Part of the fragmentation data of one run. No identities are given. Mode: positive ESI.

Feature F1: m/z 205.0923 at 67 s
Tall [> 30 %]	146.0591, 188.0698, 189.0734, 205.0963
Medium [5–30 %]	99.0886, 103.0344, 118.0615, 119.0677, 131.0296, 132.0793, 141.0908, 142.0671, 145.1024, 145.9552, 146.0804, 159.0905, 169.0790, 170.0582, 170.0930, 179.1236, 181.0612, 186.9609

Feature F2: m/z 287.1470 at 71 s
Tall [> 30 %]	113.0586
Medium [5–30 %]	114.0629, 129.0474, 163.0413, 173.1118, 173.1301, 183.0689, 241.0642, 248.0871, 250.0671, 253.2072, 256.0673, 260.9855, 263.0777, 264.0606, 268.9665, 269.0645, 271.1854, 285.0904, 285.1299, 285.2048

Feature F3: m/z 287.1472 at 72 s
Tall [> 30 %]	113.0593, 189.0559
Medium [5–30 %]	107.0843, 114.0353, 114.0609, 129.0588, 138.9774, 156.0688, 176.0748, 191.1482, 202.9948, 210.1560, 243.0473, 246.9906, 262.0517, 270.0815, 285.1007

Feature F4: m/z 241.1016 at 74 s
Tall [> 30 %]	228.1864, 241.1049
Medium [5–30 %]	99.0829, 123.0845, 163.0717, 163.1150, 165.1330, 183.0985, 193.1272

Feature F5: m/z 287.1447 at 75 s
Tall [> 30 %]	113.0602
Medium [5–30 %]	114.0629, 188.0685, 193.0165, 223.1040, 246.0617, 247.1218, 251.1642, 265.0322, 269.1754, 271.0706, 285.1273, 287.1418

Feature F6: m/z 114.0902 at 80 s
Tall [> 30 %]	114.0906
Medium [5–30 %]	96.0478

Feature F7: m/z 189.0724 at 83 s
Tall [> 30 %]	146.0594, 189.0761
Medium [5–30 %]	107.0841, 118.0661, 125.0608, 143.0541, 144.0562, 145.0954, 147.0643, 153.0900, 162.0129, 170.0509, 170.0751, 171.0661

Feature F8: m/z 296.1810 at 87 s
Tall [> 30 %]	183.0989
Medium [5–30 %]	83.0456, 114.0973, 183.0393, 214.1267, 247.0875, 258.1845, 275.0624

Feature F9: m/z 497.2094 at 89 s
Tall [> 30 %]	300.0947, 337.1027, 338.1061
Medium [5–30 %]	159.1010, 167.0708, 181.0857, 205.7905, 229.0536, 251.1011, 265.0971, 267.1529, 271.1132, 283.1334, 287.1992, 309.1664, 335.1472, 338.2936, 339.1842, 340.1128, 341.1051, 441.1251, 459.1915

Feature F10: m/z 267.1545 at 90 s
Tall [> 30 %]	249.0886, 267.1537
Medium [5–30 %]	99.0453, 113.9566, 133.1011, 163.1022, 167.1042, 178.0887, 181.0937, 191.1039, 197.0883, 205.0569, 207.0953, 209.1120, 210.0807, 223.0802, 228.0541, 231.1380, 248.1340, 249.0477, 249.1357, 251.2020

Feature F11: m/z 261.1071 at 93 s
Tall [> 30 %]	261.1041
Medium [5–30 %]	113.0611, 126.1006, 138.0676, 143.1039, 159.0881, 169.0842, 170.9382, 175.0268, 183.0981, 197.0515, 209.1000, 215.0860, 225.1427, 227.1252, 227.1793, 242.1253, 243.0838, 243.1831, 245.0625, 246.1080, 259.1255

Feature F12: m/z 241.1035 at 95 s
Tall [> 30 %]	183.1001, 241.1053
Medium [5–30 %]	109.1047, 123.0334, 125.0651, 126.9676, 133.0986, 141.0838, 142.9944, 150.0765, 163.0689, 164.0723, 179.1024, 181.1256, 183.0362, 194.0745, 196.0911, 218.0461, 222.0845, 232.0498, 234.0746, 237.0026

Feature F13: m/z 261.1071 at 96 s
Tall [> 30 %]	95.0473, 130.0515, 261.1101
Medium [5–30 %]	98.9739, 104.0742, 107.0945, 113.0566, 135.0264, 145.0860, 159.0875, 161.0512, 166.9781, 167.0347, 167.0785, 186.1480, 200.1052, 215.1127, 218.1376, 243.0594, 244.0913, 244.1255, 245.0880

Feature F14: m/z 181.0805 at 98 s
Tall [> 30 %]	159.9647, 165.0887, 181.0791
Medium [5–30 %]	91.0520, 99.0335, 125.0541, 125.0944, 125.9624, 131.0004, 131.9801, 133.9619, 135.0821, 138.0493, 141.9592, 147.1177, 149.0589, 153.9637, 155.0752, 155.1050, 159.9186, 165.1562, 169.0615

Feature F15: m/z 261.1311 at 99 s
Tall [> 30 %]	261.1285
Medium [5–30 %]	99.0474, 102.0546, 105.0314, 127.1071, 132.0999, 137.0986, 144.0804, 148.9884, 166.0712, 167.1302, 167.1482, 169.1185, 198.1092, 225.1494, 227.1650, 231.1261, 237.0584, 243.1280, 245.0043, 245.0917, 248.9035

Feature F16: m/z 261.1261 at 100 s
Tall [> 30 %]	261.1300
Medium [5–30 %]	86.0979, 113.0613, 126.0898, 132.1039, 143.1043, 145.0861, 149.0369, 159.0861, 169.0770, 188.9956, 207.1413, 215.0545, 217.0772, 225.1184, 225.1464, 225.1673, 227.0929, 230.0978, 243.0398, 245.0694, 245.0962

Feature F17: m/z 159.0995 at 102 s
Tall [> 30 %]	141.0907
Medium [5–30 %]	96.0927, 97.0633, 99.0789, 113.0995, 123.0799, 142.0839, 148.9797, 159.1026

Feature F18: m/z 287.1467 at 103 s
Tall [> 30 %]	113.0601
Medium [5–30 %]	166.1172, 173.1222, 191.1095, 217.0800, 243.0191, 243.0550, 244.1162, 251.1358, 257.0273, 285.1418

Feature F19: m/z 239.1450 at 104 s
Tall [> 30 %]	163.0783, 239.1418
Medium [5–30 %]	89.0583, 117.0687, 133.0897, 136.1117, 153.0360, 161.0918, 163.1101, 176.0379, 182.9936, 205.1513, 211.0953, 212.0860, 221.0771, 221.1720, 223.1012, 229.0418

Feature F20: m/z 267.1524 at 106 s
Tall [> 30 %]	115.0733, 143.0996, 205.0143, 249.1501, 267.1535
Medium [5–30 %]	87.0531, 107.0884, 114.0970, 169.0951, 172.1072, 177.0406, 183.0933, 187.1113, 191.0986, 193.0859, 206.0736, 207.0639, 225.1165, 227.0059, 245.0134, 249.1139, 263.0229

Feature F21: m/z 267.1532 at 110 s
Tall [> 30 %]	249.1472, 267.1550
Medium [5–30 %]	136.0765, 151.0025, 162.0938, 181.0050, 185.1194, 193.0438, 203.1390, 206.0645, 250.1768, 251.1574, 260.0914

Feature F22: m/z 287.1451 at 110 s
Tall [> 30 %]	113.0601, 114.0648, 171.0242, 197.0963, 199.0695, 224.0773, 235.0872, 237.0823, 260.0336, 264.0624, 285.1529
Medium [5–30 %]	116.0685, 158.1551, 224.1280, 242.0262, 251.1953, 261.0590, 269.1488, 271.0635

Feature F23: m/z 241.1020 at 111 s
Tall [> 30 %]	241.1032
Medium [5–30 %]	123.1133, 124.0675, 125.0587, 129.0543, 129.1063, 153.0581, 154.9983, 163.1074, 164.0805, 168.0737, 174.0853, 179.0655, 181.0858, 193.0443, 195.0834, 195.1307, 200.1335, 205.0827, 213.8908, 225.0777, 232.1201

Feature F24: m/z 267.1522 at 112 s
Tall [> 30 %]	267.1528
Medium [5–30 %]	124.0741, 142.0912, 143.1067, 151.1498, 153.0877, 161.1322, 174.1011, 177.0353, 185.1225, 204.0659, 207.0954, 209.1265, 213.1400, 241.0241, 245.0663, 248.0965, 249.1473, 249.1988, 249.7744, 250.1680

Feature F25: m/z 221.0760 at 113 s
Tall [> 30 %]	81.0494, 102.0387, 160.0271, 171.9508, 172.0578, 181.0835, 199.0591, 200.0522, 201.0901, 202.1392, 203.1314, 205.1031, 206.0825, 221.0777

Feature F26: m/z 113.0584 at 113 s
Tall [> 30 %]	113.0623
Medium [5–30 %]	95.0844

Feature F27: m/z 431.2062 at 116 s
Tall [> 30 %]	111.0796, 257.1487, 275.1602
Medium [5–30 %]	128.1059, 129.0679, 147.0767, 183.0431, 185.0258, 201.0515, 219.0619, 227.0900, 233.0781, 243.0349, 269.0823, 310.1063, 329.1123, 330.1127, 332.1248, 366.1174, 373.1024, 386.6621, 415.1105

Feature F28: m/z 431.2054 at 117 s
Tall [> 30 %]	111.0796, 257.1475, 275.1614
Medium [5–30 %]	118.0792, 130.0521, 147.0763, 173.0579, 201.0545, 203.0323, 219.0629, 233.0701, 251.0718, 258.1643, 259.1650, 263.0616, 269.0831, 285.0838, 327.1326, 329.1127, 331.1212, 353.1151, 397.1882

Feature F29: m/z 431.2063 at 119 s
Tall [> 30 %]	111.0814, 128.1082, 130.0502, 147.0755, 183.0434, 201.0552, 257.1498, 275.1597, 329.1126, 373.1065
Medium [5–30 %]	129.0700, 166.0173, 203.0325, 230.0859, 233.0784, 251.1187, 258.1529, 268.0935, 287.1262, 327.1335, 415.1115, 429.2236

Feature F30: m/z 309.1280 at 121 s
Tall [> 30 %]	309.1292
Medium [5–30 %]	133.0506, 166.0813, 177.0512, 183.0986, 200.9852, 228.1775, 237.1227, 243.1838, 249.0994, 270.9821, 274.1747, 283.0229, 307.1513
Short [≤ 5 %]	152.1061, 220.1335, 284.0558

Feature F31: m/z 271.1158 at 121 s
Tall [> 30 %]	271.1189
Medium [5–30 %]	126.0919, 139.0384, 157.0430, 159.0634, 169.0665, 184.0754, 185.0466, 205.0371, 209.0704, 210.0693, 211.0923, 212.0708, 213.1080, 213.1952, 226.0996, 228.1106, 229.0808, 229.1067, 237.0614, 240.0480, 255.1281

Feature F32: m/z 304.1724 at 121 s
Tall [> 30 %]	113.0607
Medium [5–30 %]	109.0301, 113.0845, 114.0664, 123.0823, 139.0266, 139.0478, 139.0760, 152.0398, 181.0885, 184.1078, 199.0728, 214.1413, 239.0186, 251.0999, 255.1026, 265.1393, 269.1200, 269.1690, 285.0535, 299.0469, 304.1725

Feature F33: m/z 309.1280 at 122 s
Tall [> 30 %]	309.1299
Medium [5–30 %]	109.0655, 111.0817, 172.0941, 177.0910, 203.0260, 215.1743, 223.1131, 229.0568, 262.1419, 263.2329, 274.0858, 275.0790, 305.1563, 307.1494

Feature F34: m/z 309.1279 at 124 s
Tall [> 30 %]	309.1306
Medium [5–30 %]	119.0877, 130.0313, 133.0117, 139.0480, 140.0383, 147.0937, 158.9732, 163.1076, 166.0507, 178.0837, 191.0740, 209.1556, 219.0655, 221.0359, 227.1651, 249.0702, 285.9287, 292.0971, 293.1515, 300.1365, 307.1253

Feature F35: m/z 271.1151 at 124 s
Tall [> 30 %]	271.1190
Medium [5–30 %]	99.0435, 105.0335, 125.0611, 136.0863, 159.0762, 168.0816, 176.1120, 186.0920, 195.0780, 204.0206, 209.0663, 215.0810, 217.1303, 226.0992, 227.0961, 228.1119, 229.1239, 236.1366, 249.1362, 254.0943, 255.1252

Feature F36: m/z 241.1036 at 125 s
Tall [> 30 %]	123.0811, 241.1055
Medium [5–30 %]	85.0637, 99.0436, 109.0636, 113.0614, 129.0568, 135.1101, 149.0956, 158.9985, 161.0769, 167.0671, 177.0463, 179.1059, 181.0487, 183.0963, 205.1259, 207.1402, 210.0784, 217.0718, 219.0038, 222.1062

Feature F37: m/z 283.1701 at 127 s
Tall [> 30 %]	283.1743
Medium [5–30 %]	89.0602, 133.0860, 153.1003, 169.0462, 177.0648, 177.1111, 182.0334, 182.1167, 196.0975, 210.0783, 213.1607, 219.1422, 223.1045, 225.0511, 231.1355, 236.0418, 239.1450, 248.1471, 265.0977, 265.1463, 267.1183

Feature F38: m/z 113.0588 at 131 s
Tall [> 30 %]	113.0584
Medium [5–30 %]	97.1559

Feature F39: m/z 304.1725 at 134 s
Tall [> 30 %]	113.0605
Medium [5–30 %]	76.9258, 101.0573, 107.0853, 108.9700, 114.0610, 130.0518, 143.0712, 162.1122, 170.9728, 172.0604, 197.0803, 206.9954, 213.0491, 219.1201, 240.1348, 249.0451, 271.1727, 275.1422, 282.1764, 284.1435, 298.1114

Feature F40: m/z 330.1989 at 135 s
Tall [> 30 %]	137.0580, 149.0584, 167.0704, 293.1365, 330.2019
Medium [5–30 %]	105.0193, 105.0336, 115.0971, 149.0859, 160.0751, 161.0668, 172.0710, 179.0739, 197.0665, 197.1336, 200.1029, 217.0748, 269.1501, 300.1960, 312.1613, 315.1247, 320.0891

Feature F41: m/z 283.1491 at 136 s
Tall [> 30 %]	283.1510
Medium [5–30 %]	96.0852, 109.0657, 111.0295, 149.1005, 161.0946, 162.0667, 163.1129, 165.0874, 180.1174, 221.0628, 237.1908, 249.1592, 259.0787, 261.0667, 262.1199, 265.0687, 266.1462, 267.1185, 267.1561, 279.0342, 281.1332

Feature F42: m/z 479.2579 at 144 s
Tall [> 30 %]	251.1231
Medium [5–30 %]	133.0503, 133.0664, 134.0953, 151.0809, 153.0898, 177.0580, 177.0986, 185.0786, 209.0829, 221.1033, 226.0612, 241.1472, 245.0845, 251.1859, 252.1299, 298.1241, 299.1118, 325.1347, 354.2004, 366.0974, 421.1207

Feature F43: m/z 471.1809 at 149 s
Tall [> 30 %]	234.0818, 471.1808
Medium [5–30 %]	157.0952, 165.0996, 173.0828, 193.0856, 195.0970, 209.0514, 220.0800, 225.0415, 227.1226, 249.1073, 259.0809, 269.0511, 309.1276, 322.0434, 400.0902, 414.2143, 432.0784, 442.1752, 469.1553, 469.1860

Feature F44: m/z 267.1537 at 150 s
Tall [> 30 %]	249.1112, 267.1572
Medium [5–30 %]	89.0582, 97.0282, 123.0779, 129.0520, 173.1301, 177.0936, 179.1561, 187.0730, 189.0914, 190.0922, 194.0888, 196.0943, 206.1278, 231.1502, 232.1049, 233.0981, 240.0788, 248.0933, 251.0916, 251.1254

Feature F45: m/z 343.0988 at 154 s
Tall [> 30 %]	181.0494, 195.1002, 249.1518
Medium [5–30 %]	101.0953, 105.0362, 149.0956, 151.1156, 163.0658, 164.0801, 184.0728, 193.0500, 203.1425, 206.0823, 209.0749, 223.1281, 234.0510, 247.1065, 275.1423, 287.0950, 324.1668, 325.0923, 343.1036

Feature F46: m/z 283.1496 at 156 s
Tall [> 30 %]	265.1438, 283.1507
Medium [5–30 %]	95.0474, 97.0655, 105.0690, 113.0592, 124.0741, 129.0543, 140.0477, 145.0477, 159.1338, 175.1485, 187.1113, 189.0942, 201.1265, 205.0885, 225.1135, 226.1096, 235.1275, 249.1139, 266.1435, 267.1667

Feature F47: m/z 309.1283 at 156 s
Tall [> 30 %]	309.1303
Medium [5–30 %]	97.0655, 113.9647, 127.0339, 137.0403, 159.0635, 169.0822, 177.1281, 199.1431, 215.1451, 225.0866, 231.1425, 236.0017, 245.0227, 246.1025, 274.1286, 275.1980, 282.0824, 283.0766, 291.1231, 307.1548, 307.1878

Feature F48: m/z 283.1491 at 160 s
Tall [> 30 %]	283.1516
Medium [5–30 %]	99.0452, 105.0700, 125.0586, 143.0708, 156.0735, 157.0753, 167.1093, 173.1195, 178.0567, 179.0546, 193.1658, 202.0536, 223.1366, 232.0501, 250.1141, 251.0567, 256.1435, 265.1398, 265.1812, 265.2039, 267.9840

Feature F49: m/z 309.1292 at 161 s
Tall [> 30 %]	309.1302
Medium [5–30 %]	105.0680, 110.0722, 127.0822, 143.0565, 147.1393, 149.0903, 162.0180, 163.1149, 164.1084, 182.0866, 211.0979, 213.0381, 221.0739, 223.0831, 227.1587, 234.0909, 247.1030, 249.1416, 250.0607, 291.2015, 307.1003

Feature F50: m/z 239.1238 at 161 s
Tall [> 30 %]	95.0502, 111.0804, 134.0839, 179.1053, 203.1050, 221.1192, 239.1251
Medium [5–30 %]	99.0472, 105.0251, 141.0935, 156.0910, 161.1295, 162.0206, 163.0488, 163.1073, 181.0669, 193.1216, 203.0712, 207.0923, 221.0739, 222.1056, 223.0988

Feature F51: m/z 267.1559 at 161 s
Tall [> 30 %]	267.1549
Medium [5–30 %]	85.0671, 110.0701, 140.1206, 141.0769, 152.1232, 160.0443, 171.1183, 178.0541, 185.1169, 190.0935, 195.0860, 205.1596, 206.1134, 207.0959, 208.1013, 231.1338, 237.0796, 249.1055, 249.1498, 250.1155, 251.1010

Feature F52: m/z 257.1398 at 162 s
Tall [> 30 %]	257.1375
Medium [5–30 %]	86.0987, 99.0690, 101.0230, 105.0292, 129.0745, 130.0523, 131.0572, 141.0864, 147.0789, 148.0756, 158.9176, 172.1044, 192.2287, 212.1524, 220.0979, 223.1336, 239.1292, 239.1597, 240.1212, 244.0943, 248.0775

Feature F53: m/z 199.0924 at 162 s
Tall [> 30 %]	199.0933
Medium [5–30 %]	85.0274, 85.0727, 95.0512, 107.0862, 109.0716, 111.0396, 136.9352, 139.0829, 155.0750, 163.0691, 181.0776, 181.1258, 183.1146

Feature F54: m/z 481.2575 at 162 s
Tall [> 30 %]	481.2602
Medium [5–30 %]	267.1555
Short [≤ 5 %]	86.0951, 142.0436, 161.0562, 179.1080, 195.0554, 208.0104, 211.1037, 246.1397, 254.1491, 264.1316, 265.0321, 267.1084, 293.1390, 305.0724, 327.1344, 340.1824, 349.1554, 393.1222, 462.1191, 478.3069

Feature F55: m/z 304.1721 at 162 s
Tall [> 30 %]	113.0593, 114.0622, 153.0925, 218.1610
Medium [5–30 %]	116.0666, 125.0564, 141.0887, 143.1113, 155.1048, 199.1653, 202.1103, 213.0468, 221.0414, 237.1808, 247.1029, 251.1609, 266.0901, 267.1621, 269.1341, 285.1172, 297.1315, 302.1092

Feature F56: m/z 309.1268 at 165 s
Tall [> 30 %]	309.1311
Medium [5–30 %]	97.0693, 100.0546, 114.0884, 117.0922, 141.0911, 152.0274, 181.0490, 181.0937, 192.1128, 195.0916, 223.0920, 225.1462, 233.1162, 235.1273, 240.0849, 268.1146, 279.0699, 293.1765, 293.2122, 299.0635, 307.1457

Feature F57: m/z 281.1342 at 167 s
Tall [> 30 %]	281.1360
Medium [5–30 %]	99.0414, 113.0601, 114.0608, 117.0708, 125.0676, 137.0985, 139.0390, 141.0510, 149.0928, 150.0866, 151.0543, 153.0951, 153.1320, 159.1162, 170.0538, 185.1360, 220.0862, 223.1665, 225.1105, 265.1718, 279.1275

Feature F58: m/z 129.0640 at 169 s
Tall [> 30 %]	129.0647
Medium [5–30 %]	83.0877, 84.0416

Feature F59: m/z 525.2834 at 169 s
Tall [> 30 %]	241.1036, 267.1553, 279.1301
Medium [5–30 %]	101.0731, 126.0560, 129.0672, 140.0451, 169.0574, 174.0693, 211.0660, 219.0826, 257.1472, 258.1564, 263.1106, 269.1217, 280.1271, 281.1366, 296.0991, 303.1206, 309.1418, 309.1676, 396.2159

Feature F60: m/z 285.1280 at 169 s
Tall [> 30 %]	113.0620, 177.1358, 248.1244, 267.1721, 285.1306
Medium [5–30 %]	93.0695, 99.0393, 134.1092, 141.0840, 145.0427, 149.0781, 163.1098, 179.0999, 189.0200, 191.1038, 203.1052, 230.1458, 243.0738, 243.2301, 259.1258, 268.1731, 269.1263

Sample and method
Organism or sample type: Homo sapiens
Mass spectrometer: maXis
Preparation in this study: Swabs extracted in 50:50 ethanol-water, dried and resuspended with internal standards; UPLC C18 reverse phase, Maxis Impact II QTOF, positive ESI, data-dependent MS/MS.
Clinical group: healthy
Material: skin swab, armpit
Time: Week 3
Method: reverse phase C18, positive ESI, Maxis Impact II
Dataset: Lululemon clothes study
